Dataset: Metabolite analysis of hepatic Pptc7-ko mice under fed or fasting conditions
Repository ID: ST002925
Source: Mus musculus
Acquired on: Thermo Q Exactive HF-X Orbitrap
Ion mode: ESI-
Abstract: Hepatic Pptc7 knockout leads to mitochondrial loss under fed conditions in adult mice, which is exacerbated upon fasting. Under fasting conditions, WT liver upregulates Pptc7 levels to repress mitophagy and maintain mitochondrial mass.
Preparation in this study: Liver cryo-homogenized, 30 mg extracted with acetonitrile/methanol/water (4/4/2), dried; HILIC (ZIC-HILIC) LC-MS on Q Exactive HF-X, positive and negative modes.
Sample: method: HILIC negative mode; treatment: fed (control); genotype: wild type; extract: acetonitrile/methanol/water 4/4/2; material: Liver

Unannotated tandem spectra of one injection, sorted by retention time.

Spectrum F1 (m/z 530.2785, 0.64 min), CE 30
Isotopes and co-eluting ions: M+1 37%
strong (>30%): 530.2794
weak (<5%): 465.8030 393.6977 241.1797 229.8584 201.9881 195.7925 175.0753 112.9842 109.9147 61.9872

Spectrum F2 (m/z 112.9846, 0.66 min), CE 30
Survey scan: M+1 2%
strong (>30%): 68.9947
medium (5-30%): 112.9847

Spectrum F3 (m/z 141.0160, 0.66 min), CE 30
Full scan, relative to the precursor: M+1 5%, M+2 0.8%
strong (>30%): 59.0128

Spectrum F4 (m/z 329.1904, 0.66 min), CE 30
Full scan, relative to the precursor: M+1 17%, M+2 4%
strong (>30%): 329.1903 124.0064
medium (5-30%): 320.7801 285.2583 268.9225 256.2147 254.9068 251.2129 246.9522 246.9396 136.0543 96.9591 70.0698 61.9873 53.9359

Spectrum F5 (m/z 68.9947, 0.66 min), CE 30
strong (>30%): 68.9947
weak (<5%): 66.7413 55.0772 51.0059

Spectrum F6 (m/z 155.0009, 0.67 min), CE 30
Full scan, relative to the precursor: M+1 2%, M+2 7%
strong (>30%): 59.0127
medium (5-30%): 112.9846
weak (<5%): 60.9860

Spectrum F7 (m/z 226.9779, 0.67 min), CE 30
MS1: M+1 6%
strong (>30%): 112.9846
medium (5-30%): 68.9947

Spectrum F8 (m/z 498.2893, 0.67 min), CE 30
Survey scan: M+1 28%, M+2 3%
strong (>30%): 498.2895

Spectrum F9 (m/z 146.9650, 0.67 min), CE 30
strong (>30%): 61.9873
weak (<5%): 146.9651

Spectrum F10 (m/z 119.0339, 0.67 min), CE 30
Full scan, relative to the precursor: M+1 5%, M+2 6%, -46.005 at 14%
strong (>30%): 101.9230 61.9872 59.0127

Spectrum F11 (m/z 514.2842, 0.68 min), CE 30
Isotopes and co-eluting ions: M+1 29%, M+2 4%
strong (>30%): 514.2847
weak (<5%): 61.9873

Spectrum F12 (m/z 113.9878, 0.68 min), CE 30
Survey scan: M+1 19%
strong (>30%): 69.9980 68.9947
medium (5-30%): 113.9880
